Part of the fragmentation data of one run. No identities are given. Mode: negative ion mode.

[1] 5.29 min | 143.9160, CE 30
'99.9261': 1.00
'100.9343': 0.26
'143.9164': 0.25
'97.8757': 0.08

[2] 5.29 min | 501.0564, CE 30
'439.0263': 1.00
'116.9289': 1.00
'472.0193': 0.90
'61.9887': 0.67
'455.0182': 0.63
'93.0699': 0.59
'496.5736': 0.57
'281.1912': 0.55
'73.9258': 0.53

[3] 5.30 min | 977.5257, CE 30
'897.5219': 1.00
'898.5327': 0.19
'185.1227': 0.06
'752.8131': 0.06
'419.8322': 0.05
'182.8732': 0.05

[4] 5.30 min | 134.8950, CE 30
'134.8951': 1.00
'134.8672': 0.07
'134.0476': 0.02
'134.9221': 0.01
'134.9399': 0.01
'135.0314': 0.01
'135.0457': 0.01

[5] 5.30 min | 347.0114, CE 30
'347.0115': 1.00
'328.9999': 0.21
'329.1618': 0.13
'192.9884': 0.11
'128.0739': 0.11
'180.8688': 0.11
'234.9996': 0.11

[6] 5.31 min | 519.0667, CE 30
'349.0090': 1.00
'457.6444': 0.66
'95.0902': 0.63
'284.4947': 0.57
'67.6048': 0.55
'300.0284': 0.55
'109.4423': 0.54

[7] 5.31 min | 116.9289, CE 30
'116.9289': 1.00
'99.9261': 0.02
'73.0298': 0.01

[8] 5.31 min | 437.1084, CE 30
'269.0354': 1.00
'150.6394': 0.29
'116.9291': 0.29
'134.6127': 0.27
'177.5594': 0.25

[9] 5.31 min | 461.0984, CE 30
'461.0992': 1.00
'329.0013': 0.40
'68.9930': 0.16
'182.7820': 0.16
'59.9570': 0.15
'250.0810': 0.14

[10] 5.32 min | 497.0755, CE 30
'461.1001': 1.00
'137.0247': 0.63
'473.7094': 0.46
'148.9595': 0.44

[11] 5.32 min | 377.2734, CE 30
'116.9288': 1.00
'332.8501': 0.14
'358.8471': 0.13
'309.1560': 0.11
'374.1247': 0.11
'359.8465': 0.11
'125.1602': 0.10
'137.0254': 0.10
'178.9014': 0.10
'179.1786': 0.10

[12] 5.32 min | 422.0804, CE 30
'61.9886': 1.00
'299.5862': 0.21
'111.0523': 0.19

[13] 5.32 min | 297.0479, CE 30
'297.0495': 1.00
'278.8206': 0.26
'281.0158': 0.25
'149.0104': 0.22
'206.9605': 0.11

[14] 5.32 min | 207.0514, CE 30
'149.0340': 1.00

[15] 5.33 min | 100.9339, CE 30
'100.9339': 1.00
'73.0298': 0.04
'59.0140': 0.01
'57.0347': 0.01

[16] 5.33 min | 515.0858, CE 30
'347.0118': 1.00
'461.0995': 0.16
'348.0137': 0.08
'179.1662': 0.06
'131.9034': 0.05
'435.2406': 0.05
'436.8363': 0.05

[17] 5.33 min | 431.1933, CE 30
'431.1940': 1.00
'178.9114': 0.25
'413.1832': 0.15
'162.9167': 0.13
'116.9289': 0.11
'177.9035': 0.07
'100.9337': 0.03
'395.1745': 0.02
'414.1877': 0.02
'194.9069': 0.02

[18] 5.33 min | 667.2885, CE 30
'265.1486': 1.00
'266.1506': 0.04
'124.1422': 0.03
'529.4317': 0.03
'144.0889': 0.03

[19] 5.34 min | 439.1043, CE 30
'265.1465': 1.00
'271.0295': 0.58
'269.0358': 0.51
'264.0790': 0.50
'274.9050': 0.48
'377.1439': 0.46
'194.1042': 0.46
'120.9135': 0.45
'342.1158': 0.44

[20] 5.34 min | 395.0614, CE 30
'265.1491': 1.00
'226.9879': 0.29
'361.7725': 0.26
'340.1884': 0.26
'207.7895': 0.25
'135.1191': 0.25

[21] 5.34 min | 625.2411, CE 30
'265.1488': 1.00
'266.1520': 0.08
'96.9604': 0.06
'104.0860': 0.05
'516.7302': 0.05
'506.0314': 0.05

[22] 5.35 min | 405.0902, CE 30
'116.9289': 1.00
'226.9873': 0.65
'269.0348': 0.49
'265.1492': 0.16
'270.0338': 0.07
'359.0851': 0.06
'61.9888': 0.05
'272.0337': 0.04
'365.9383': 0.03
'273.0323': 0.03

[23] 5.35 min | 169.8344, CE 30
'134.8661': 1.00
'125.0247': 0.51
'169.8347': 0.49
'132.8685': 0.35
'69.0083': 0.08
'65.9804': 0.08

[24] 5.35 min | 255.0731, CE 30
'129.1901': 1.00
'71.1157': 0.89
'90.6802': 0.85
'79.6040': 0.78

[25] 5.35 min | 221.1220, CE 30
'97.1934': 1.00
'188.6599': 0.89
'64.5352': 0.85
'90.1916': 0.83

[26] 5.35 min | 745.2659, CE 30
'265.1487': 1.00
'281.2496': 0.07
'266.1490': 0.05
'253.8296': 0.04
'182.1987': 0.04
'103.9495': 0.03

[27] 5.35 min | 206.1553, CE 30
'206.1555': 1.00
'90.6701': 0.03
'84.1158': 0.03
'86.9130': 0.03
'69.2898': 0.03

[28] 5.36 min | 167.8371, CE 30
'132.8683': 1.00
'167.8369': 0.26
'61.1483': 0.11
'130.9333': 0.10
'131.2811': 0.09
'74.6638': 0.09
'88.3732': 0.09
'44.3870': 0.09
'106.5629': 0.07

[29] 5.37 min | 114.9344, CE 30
'114.9346': 1.00
'71.0140': 0.07
'88.2203': 0.03
'81.4976': 0.03
'50.2097': 0.03
'47.8157': 0.03

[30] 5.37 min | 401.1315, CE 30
'269.0346': 1.00
'270.0367': 0.09
'251.0233': 0.07
'58.0475': 0.03

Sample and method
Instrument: Thermo Orbitrap Exploris 120
Run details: method: negative ion mode; treatment: thermophilic isolate inoculated, 55 C for 48 hours; material: sterilized milk culture; strain: isolate GR1; group: thermophile; chromatography: Reversed phase; ACQUITY UPLC HSS T3 (150 x 2.1mm,1.8um)
Title: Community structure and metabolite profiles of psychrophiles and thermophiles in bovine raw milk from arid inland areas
